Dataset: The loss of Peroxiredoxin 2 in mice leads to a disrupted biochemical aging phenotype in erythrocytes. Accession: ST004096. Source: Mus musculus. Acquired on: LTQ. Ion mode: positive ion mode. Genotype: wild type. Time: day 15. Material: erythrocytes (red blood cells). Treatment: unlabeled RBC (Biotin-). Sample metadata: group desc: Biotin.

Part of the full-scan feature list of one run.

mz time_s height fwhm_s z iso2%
289.1 368 1.6e4 4 - -
893.5 368 1.6e4 8 - -
902.5 368 1.5e4 6 - -
472.2 368 1.5e4 8 - -
883.5 368 1.4e4 4 - -
708.8 368 1.3e4 7 - -
275.1 368 1.1e4 6 - -
465.4 368 1.1e4 3 - -
605.6 368 9.8e3 5 - -
326.6 369 5.6e4 11 - -
224.0 369 5.2e4 19 - -
428.1 369 4.1e4 3 - -
218.9 369 2.5e4 7 - -
710.4 369 2.5e4 3 - -
768.3 369 2.5e4 4 - -
538.3 369 1.9e4 3 - -
873.6 369 1.9e4 3 - -
510.5 369 1.6e4 3 - -
696.0 369 1.5e4 7 - -
119.0 369 1.0e4 3 - -
615.5 369 6.0e4 2 1 -
802.8 369 3.9e4 3 - -
819.0 369 2.9e4 3 - -
720.7 369 2.7e4 6 - -
489.4 369 2.2e4 5 - -
467.3 369 2.2e4 3 - -
310.2 369 2.1e4 6 - -
322.2 369 1.9e4 4 - -
610.2 369 1.6e4 5 - -
573.7 369 1.4e4 3 - -
882.7 369 1.4e4 3 - -
888.6 369 1.1e4 4 - -
568.4 369 9.9e3 3 - -
312.4 369 6.4e4 3 - -
593.6 369 4.4e4 2 1 -
834.4 369 4.4e4 3 - -
305.7 369 3.4e4 2 - -
843.6 369 3.1e4 4 - -
189.0 369 2.9e4 5 - -
824.5 369 2.8e4 2 - -
388.4 369 2.8e4 4 - -
415.3 369 2.7e4 5 - -
595.9 369 2.1e4 2 - -
282.4 369 2.0e4 4 - -
673.1 369 1.6e4 4 - -
847.5 369 1.3e4 4 - -
630.4 369 1.3e4 4 - -
604.7 369 1.3e4 4 - -
645.3 369 1.3e4 4 - -
373.3 369 1.2e4 7 - -
348.3 369 1.2e4 2 - -
836.2 370 5.3e4 10 - -
766.3 370 4.2e4 5 - -
400.4 370 3.5e4 3 - -
446.5 370 3.4e4 3 - -
405.0 370 3.0e4 2 - -
313.3 370 2.9e4 10 - -
191.1 370 2.8e4 17 - -
822.4 370 2.5e4 5 - -
649.6 370 2.5e4 4 - -
892.4 370 2.4e4 7 - -
798.4 370 2.2e4 4 - -
334.1 370 2.1e4 4 - -
311.2 370 1.8e4 7 - -
416.3 370 1.7e4 6 - -
886.8 370 1.6e4 4 - -
315.1 370 1.5e4 20 - -
739.9 370 1.4e4 5 - -
960.6 370 8.3e3 2 - -
234.1 370 6.0e4 28 - -
571.6 370 5.7e4 2 1 -
328.8 370 5.3e4 11 - -
160.4 370 2.6e4 4 - -
450.0 370 2.4e4 9 - -
510.2 370 1.9e4 2 - -
508.5 370 1.9e4 5 - -
696.3 370 1.7e4 7 - -
840.5 370 1.5e4 8 - -
579.0 370 1.5e4 2 - -
584.1 370 1.4e4 2 - -
701.3 370 1.4e4 5 - -
539.2 370 1.4e4 8 - -
835.2 371 4.6e4 7 - -
308.1 371 3.0e4 15 - -
802.2 371 2.9e4 3 - -
296.2 371 2.6e4 11 - -
448.2 371 1.9e4 12 - -
291.1 371 1.4e4 8 - -
922.5 371 1.4e4 5 - -
582.6 371 1.3e4 3 - -
554.4 371 1.1e4 3 - -
511.1 371 1.1e4 3 - -
878.6 371 1.1e4 4 - -
644.3 371 1.1e4 7 - -
471.1 371 1.0e4 4 - -
141.2 371 9.1e3 5 - -
409.5 371 5.7e4 4 - -
408.5 371 4.5e4 4 - -
179.1 371 4.5e4 23 - -
756.4 371 2.8e4 4 - -
